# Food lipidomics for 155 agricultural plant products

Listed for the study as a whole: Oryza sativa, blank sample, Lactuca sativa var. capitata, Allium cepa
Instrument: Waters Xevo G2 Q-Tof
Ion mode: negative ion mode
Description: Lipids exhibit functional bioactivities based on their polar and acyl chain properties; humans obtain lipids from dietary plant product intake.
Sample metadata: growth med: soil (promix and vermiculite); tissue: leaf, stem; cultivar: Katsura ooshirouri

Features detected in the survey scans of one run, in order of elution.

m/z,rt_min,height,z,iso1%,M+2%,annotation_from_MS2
560.4810,4.32,3.0e3,1,33,-,
963.6294,4.32,1.6e3,-,-,-,
849.5805,4.34,1.1e3,-,-,-,
180.8398,4.36,1.2e3,-,-,-,
811.5528,4.37,7.4e2,-,-,-,
740.5260,4.39,1.1e4,1,44,16,PE 36:3; C41H76NO8P [M-H]-
778.5574,4.39,9.1e2,-,-,-,
845.5745,4.39,9.0e2,-,-,-,
766.5391,4.39,8.0e2,-,-,-,
828.5778,4.40,1.8e4,1,54,15,
816.5550,4.40,2.1e3,1,51,51,
789.5323,4.40,1.4e3,1,54,-,
854.5990,4.40,8.2e2,-,-,-,
799.5611,4.42,6.1e3,-,-,-,
837.5848,4.42,8.0e2,-,-,-,
713.5098,4.43,1.6e3,-,-,-,
989.6455,4.43,1.2e3,-,-,-,
109.0404,4.43,7.3e2,-,-,-,
804.5755,4.44,5.1e3,-,-,-,
411.3870,4.44,4.4e3,-,-,-,
806.5823,4.44,8.1e2,-,-,-,
990.6326,4.44,7.9e2,-,-,-,
1318.8965,4.46,1.8e3,1,44,-,
1065.4905,4.47,5.0e3,-,-,-,
990.5327,4.47,3.3e3,1,91,38,
1067.4930,4.47,3.0e3,-,-,-,
989.5385,4.47,1.7e3,-,-,-,
1001.5358,4.47,1.4e3,1,89,-,
1317.9021,4.47,1.3e3,-,-,-,
1014.5438,4.47,1.0e3,-,-,-,
826.5660,4.47,9.1e2,-,-,-,
951.5123,4.49,3.0e5,1,74,44,
965.5294,4.49,6.7e3,1,96,41,
716.5283,4.49,1.6e3,-,-,-,
195.8114,4.49,1.1e3,-,-,-,
1051.4395,4.49,7.8e2,-,-,-,
968.5059,4.51,6.7e3,1,68,45,
1021.5155,4.51,9.0e2,-,-,-,
1066.4919,4.53,4.8e3,-,-,-,
941.4838,4.53,2.3e3,1,79,80,
1068.4981,4.53,1.6e3,-,-,-,
197.8089,4.55,1.2e3,-,-,-,
176.8443,4.55,1.1e3,-,-,-,
1013.5392,4.55,7.3e2,-,-,-,
805.5792,4.56,2.0e3,-,-,-,
946.6797,4.56,8.0e2,-,-,-,
825.5729,4.58,1.0e4,1,52,-,
842.5647,4.58,2.2e3,1,57,25,
815.5463,4.58,2.0e3,1,53,-,
939.5499,4.58,1.1e3,-,-,-,
775.5580,4.59,1.0e3,1,41,-,
158.9756,4.59,7.3e2,-,-,-,
946.6659,4.59,7.3e2,-,-,-,
109.0417,4.61,8.0e2,-,-,-,
1015.6517,4.62,1.3e3,1,59,-,
742.5410,4.63,8.7e3,1,42,-,
830.5910,4.67,1.2e4,1,52,-,PC 36:2; C44H84NO8P [M+HCOO]-
768.5550,4.67,8.1e2,-,-,-,
820.5622,4.68,1.1e3,-,-,-,
822.5504,4.68,8.8e2,-,-,-,
367.3577,4.68,7.4e2,-,-,-,
425.4018,4.69,1.1e3,1,28,-,
598.5132,4.69,9.1e2,-,-,-,
581.5281,4.70,2.3e3,1,47,15,
847.5790,4.70,1.2e3,-,-,-,
774.6050,4.74,2.9e3,1,57,-,
195.8107,4.74,9.9e2,-,-,-,
989.5300,4.74,9.0e2,-,-,-,
1013.5395,4.74,8.5e2,1,65,-,
1004.4949,4.74,8.3e2,-,-,-,
951.5120,4.76,5.5e4,1,76,43,
968.5015,4.76,5.3e3,1,53,36,
1065.4919,4.76,4.2e3,1,98,52,
990.5312,4.76,2.6e3,1,76,43,
965.5197,4.76,1.1e3,-,-,-,
989.5498,4.76,8.6e2,-,-,-,
1021.5013,4.76,7.3e2,-,-,-,
197.8093,4.77,9.9e2,-,-,-,
941.4826,4.78,2.1e3,1,63,53,
802.5554,4.81,7.6e2,-,-,-,
768.5520,4.82,2.9e3,1,69,20,
850.6166,4.83,4.5e3,1,44,47,
877.6364,4.83,3.8e3,1,58,12,
814.6401,4.83,2.7e3,1,67,-,
827.5828,4.83,1.7e3,1,66,-,
860.6465,4.84,6.5e3,1,52,-,C47H90NO12-
878.6366,4.84,2.4e3,-,-,-,
974.6241,4.84,1.4e3,1,96,-,
827.5932,4.84,1.3e3,-,-,-,
669.4564,4.86,7.6e2,-,-,-,
508.4741,4.87,1.0e4,1,30,8,C32H62NO3-
571.4684,4.87,1.5e3,-,-,-,
158.9754,4.87,1.3e3,1,19,-,
856.6065,4.88,1.3e3,-,-,-,
776.6166,4.90,1.3e3,1,67,-,
176.8467,4.90,1.1e3,-,-,-,
857.6091,4.91,1.0e3,-,-,-,
951.5079,4.91,1.0e3,1,73,-,
439.4163,4.92,6.2e3,1,36,-,
450.3508,4.94,1.1e3,1,28,-,
